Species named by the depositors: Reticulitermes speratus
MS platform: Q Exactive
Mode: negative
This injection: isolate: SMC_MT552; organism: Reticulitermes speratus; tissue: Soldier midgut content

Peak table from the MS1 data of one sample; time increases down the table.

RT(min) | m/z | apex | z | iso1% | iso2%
57.63 | 357.9778 | 2.8e4 | - | - | -
57.63 | 251.9822 | 2.7e4 | - | - | -
57.63 | 646.7142 | 2.2e4 | - | - | -
57.63 | 314.9697 | 2.2e4 | - | - | -
57.63 | 326.8463 | 1.9e4 | - | - | -
57.66 | 396.9908 | 3.2e4 | - | - | -
57.66 | 482.7892 | 2.7e4 | - | - | -
57.66 | 490.7536 | 2.4e4 | - | - | -
57.66 | 346.8636 | 1.7e4 | - | - | -
57.66 | 587.8555 | 1.6e4 | - | - | -
57.66 | 334.9551 | 1.3e4 | - | - | -
57.66 | 242.9430 | 1.3e4 | - | - | -
57.69 | 498.1782 | 2.8e4 | - | - | -
57.69 | 507.7969 | 2.4e4 | - | - | -
57.69 | 320.8859 | 1.5e4 | - | - | -
57.73 | 399.8536 | 2.7e4 | - | - | -
57.73 | 625.8196 | 2.0e4 | - | - | -
57.73 | 316.9090 | 1.6e4 | - | - | -
57.77 | 482.8379 | 3.5e4 | - | - | -
57.77 | 728.6959 | 2.8e4 | - | - | -
57.77 | 497.8842 | 2.8e4 | - | - | -
57.77 | 229.9202 | 2.5e4 | - | - | -
57.77 | 516.2402 | 2.1e4 | - | - | -
57.77 | 391.8708 | 2.0e4 | - | - | -
57.77 | 454.9767 | 1.7e4 | - | - | -
57.77 | 544.7834 | 1.6e4 | - | - | -
57.81 | 509.7956 | 2.5e4 | - | - | -
57.81 | 476.0827 | 2.0e4 | - | - | -
57.81 | 588.0387 | 1.8e4 | - | - | -
57.81 | 331.9322 | 1.6e4 | - | - | -
57.81 | 325.9600 | 1.3e4 | - | - | -
57.84 | 401.0438 | 3.1e4 | - | - | -
57.84 | 239.1284 | 1.8e4 | - | - | -
57.88 | 252.9963 | 3.1e4 | - | - | -
57.88 | 391.9136 | 2.3e4 | - | - | -
57.88 | 466.8634 | 1.8e4 | - | - | -
57.88 | 300.0049 | 1.5e4 | - | - | -
57.92 | 311.8517 | 3.1e4 | - | - | -
57.92 | 372.0075 | 2.2e4 | - | - | -
57.92 | 433.0776 | 2.1e4 | - | - | -
57.95 | 545.9915 | 2.0e4 | - | - | -
57.95 | 356.8769 | 1.7e4 | - | - | -
57.95 | 377.8439 | 1.7e4 | - | - | -
57.99 | 510.1860 | 2.0e4 | - | - | -
57.99 | 520.7753 | 1.9e4 | - | - | -
58.03 | 308.8573 | 2.8e4 | - | - | -
58.03 | 441.7855 | 2.8e4 | - | - | -
58.03 | 512.7930 | 2.2e4 | - | - | -
58.03 | 543.7128 | 2.1e4 | - | - | -
58.07 | 677.6979 | 1.9e4 | - | - | -
58.07 | 261.8509 | 1.8e4 | - | - | -
58.10 | 551.7460 | 3.7e4 | - | - | -
58.10 | 427.8790 | 2.8e4 | - | - | -
58.10 | 369.8431 | 2.8e4 | - | - | -
58.10 | 453.0040 | 2.6e4 | - | - | -
58.10 | 543.7988 | 2.6e4 | - | - | -
58.10 | 553.8874 | 2.0e4 | - | - | -
58.10 | 481.8368 | 1.8e4 | - | - | -
58.14 | 546.8068 | 2.7e4 | - | - | -
58.14 | 264.9343 | 2.5e4 | - | - | -
58.14 | 452.7891 | 2.0e4 | - | - | -
58.14 | 297.8686 | 1.9e4 | - | - | -
58.14 | 326.8296 | 1.8e4 | - | - | -
58.14 | 333.9393 | 1.6e4 | - | - | -
58.14 | 371.9002 | 1.3e4 | - | - | -
58.19 | 744.6696 | 3.8e4 | - | - | -
58.19 | 471.7834 | 2.5e4 | - | - | -
58.19 | 446.9875 | 2.5e4 | - | - | -
58.19 | 263.8661 | 1.8e4 | - | - | -
58.19 | 475.9461 | 1.5e4 | - | - | -
58.19 | 235.9171 | 1.4e4 | - | - | -
58.23 | 340.8542 | 3.1e4 | - | - | -
58.23 | 438.9279 | 2.0e4 | - | - | -
58.23 | 304.8692 | 1.9e4 | - | - | -
58.23 | 441.9733 | 1.8e4 | - | - | -
58.23 | 659.7138 | 1.8e4 | - | - | -
58.23 | 243.9526 | 1.8e4 | - | - | -
58.23 | 443.9706 | 1.8e4 | - | - | -
58.26 | 646.7138 | 3.1e4 | - | - | -
58.26 | 486.7703 | 3.0e4 | - | - | -
58.26 | 541.7848 | 2.9e4 | - | - | -
58.26 | 468.0147 | 2.9e4 | - | - | -
58.26 | 654.7200 | 2.3e4 | - | - | -
58.26 | 323.8998 | 2.3e4 | - | - | -
58.26 | 476.0826 | 2.1e4 | - | - | -
58.30 | 437.9888 | 3.9e4 | - | - | -
58.34 | 511.8402 | 2.3e4 | - | - | -
58.34 | 554.8397 | 2.1e4 | - | - | -
58.34 | 502.0827 | 1.8e4 | - | - | -
58.34 | 233.9354 | 1.4e4 | - | - | -
58.37 | 364.9095 | 3.5e4 | - | - | -
58.37 | 337.8616 | 2.4e4 | - | - | -
58.37 | 537.7480 | 2.3e4 | - | - | -
58.37 | 344.9786 | 2.1e4 | - | - | -
58.37 | 777.6352 | 1.5e4 | - | - | -
58.43 | 263.8893 | 3.9e4 | - | - | -
58.43 | 319.9232 | 3.6e4 | - | - | -
58.43 | 480.9894 | 2.8e4 | - | - | -
58.43 | 495.0508 | 2.1e4 | - | - | -
58.43 | 235.9185 | 1.8e4 | - | - | -
58.43 | 378.7778 | 1.8e4 | - | - | -
58.43 | 283.9466 | 1.7e4 | - | - | -
58.43 | 271.0071 | 1.7e4 | - | - | -
58.43 | 325.9601 | 1.6e4 | - | - | -
58.43 | 547.8045 | 1.5e4 | - | - | -
58.48 | 395.9265 | 2.4e4 | - | - | -
58.48 | 677.6986 | 2.3e4 | - | - | -
58.48 | 242.9431 | 1.4e4 | - | - | -
58.52 | 399.8537 | 3.6e4 | - | - | -
58.52 | 391.0308 | 2.1e4 | - | - | -
58.52 | 475.9853 | 2.1e4 | - | - | -
58.52 | 464.0285 | 2.0e4 | - | - | -
58.52 | 395.9419 | 1.4e4 | - | - | -
58.55 | 296.0016 | 3.1e4 | - | - | -
58.55 | 662.7124 | 3.0e4 | - | - | -
58.55 | 466.8635 | 2.4e4 | - | - | -
58.55 | 614.7151 | 2.1e4 | - | - | -
58.55 | 296.9974 | 2.1e4 | - | - | -
58.55 | 248.9216 | 1.9e4 | - | - | -
58.60 | 535.2257 | 3.3e4 | - | - | -
58.60 | 328.9569 | 3.0e4 | - | - | -
58.60 | 653.3147 | 3.0e4 | - | - | -
58.60 | 625.8189 | 2.5e4 | - | - | -
58.60 | 332.8830 | 2.0e4 | - | - | -
58.60 | 243.9527 | 2.0e4 | - | - | -
58.60 | 535.7722 | 1.9e4 | - | - | -
58.60 | 376.9632 | 1.9e4 | - | - | -
58.60 | 476.0829 | 1.6e4 | - | - | -
58.60 | 436.9287 | 1.4e4 | - | - | -
58.60 | 353.9375 | 1.3e4 | - | - | -
58.64 | 227.8938 | 3.2e4 | - | - | -
58.64 | 544.7825 | 2.4e4 | - | - | -
58.64 | 314.9698 | 2.0e4 | - | - | -
58.67 | 391.8171 | 1.9e4 | - | - | -
58.71 | 539.7858 | 3.9e4 | - | - | -
58.71 | 566.7708 | 3.7e4 | - | - | -
58.71 | 242.9365 | 3.3e4 | - | - | -
58.71 | 482.7885 | 2.8e4 | - | - | -
58.71 | 356.9136 | 2.5e4 | - | - | -
58.71 | 343.0532 | 1.6e4 | - | - | -
58.71 | 326.1869 | 1.5e4 | - | - | -
58.74 | 380.9570 | 1.9e4 | - | - | -
58.74 | 434.8925 | 1.9e4 | - | - | -
58.78 | 381.9994 | 2.1e4 | - | - | -
58.78 | 551.8426 | 1.7e4 | - | - | -
58.78 | 244.9850 | 1.5e4 | - | - | -
58.82 | 507.7966 | 2.6e4 | - | - | -
58.82 | 430.8951 | 2.4e4 | - | - | -
58.82 | 433.0773 | 2.2e4 | - | - | -
58.82 | 475.9455 | 1.8e4 | - | - | -
58.82 | 350.9295 | 1.5e4 | - | - | -
58.85 | 416.8455 | 3.9e4 | - | - | -
58.85 | 311.9732 | 2.4e4 | - | - | -
58.85 | 245.8556 | 2.2e4 | - | - | -
58.85 | 282.9502 | 1.8e4 | - | - | -
58.85 | 501.7515 | 1.7e4 | - | - | -
58.85 | 229.8735 | 1.4e4 | - | - | -
58.89 | 342.8242 | 3.2e4 | - | - | -
58.89 | 416.0258 | 2.6e4 | - | - | -
58.89 | 356.8301 | 2.5e4 | - | - | -
58.89 | 344.9784 | 1.9e4 | - | - | -
58.89 | 545.9916 | 1.9e4 | - | - | -
58.89 | 457.9140 | 1.7e4 | - | - | -
58.89 | 296.8819 | 1.6e4 | - | - | -
58.93 | 613.7153 | 3.9e4 | - | - | -
58.93 | 525.8428 | 2.7e4 | - | - | -
58.93 | 484.7885 | 2.3e4 | - | - | -
58.93 | 304.8691 | 2.2e4 | - | - | -
58.93 | 500.1752 | 1.9e4 | - | - | -
58.93 | 521.7728 | 1.9e4 | - | - | -
58.93 | 235.9186 | 1.6e4 | - | - | -
58.97 | 471.7828 | 2.6e4 | - | - | -
58.97 | 321.9074 | 2.6e4 | - | - | -
58.97 | 646.7145 | 2.1e4 | - | - | -
59.01 | 514.8355 | 2.7e4 | - | - | -
59.01 | 662.7107 | 2.6e4 | - | - | -
59.01 | 488.7549 | 2.2e4 | - | - | -
59.01 | 356.0593 | 1.9e4 | - | - | -
59.05 | 535.2259 | 2.7e4 | - | - | -
59.05 | 452.7887 | 2.7e4 | - | - | -
59.05 | 543.7122 | 2.7e4 | - | - | -
59.05 | 484.8339 | 2.1e4 | - | - | -
59.05 | 460.0355 | 2.1e4 | - | - | -
59.05 | 486.7868 | 2.1e4 | - | - | -
59.09 | 546.8069 | 3.5e4 | - | - | -
59.09 | 334.8637 | 2.3e4 | - | - | -
59.09 | 226.9624 | 2.0e4 | - | - | -
59.09 | 372.0074 | 2.0e4 | - | - | -
59.09 | 274.8589 | 1.9e4 | - | - | -
59.09 | 237.9298 | 1.7e4 | - | - | -
59.12 | 290.8536 | 2.4e4 | - | - | -
59.16 | 621.7292 | 3.4e4 | - | - | -
59.16 | 554.7423 | 3.0e4 | - | - | -
59.16 | 325.9933 | 2.5e4 | - | - | -
59.16 | 497.8842 | 2.2e4 | - | - | -
59.16 | 233.9461 | 1.7e4 | - | - | -
59.16 | 239.1286 | 1.5e4 | - | - | -
59.16 | 377.8437 | 1.4e4 | - | - | -
59.20 | 317.9650 | 3.9e4 | - | - | -
59.20 | 588.8542 | 3.2e4 | - | - | -
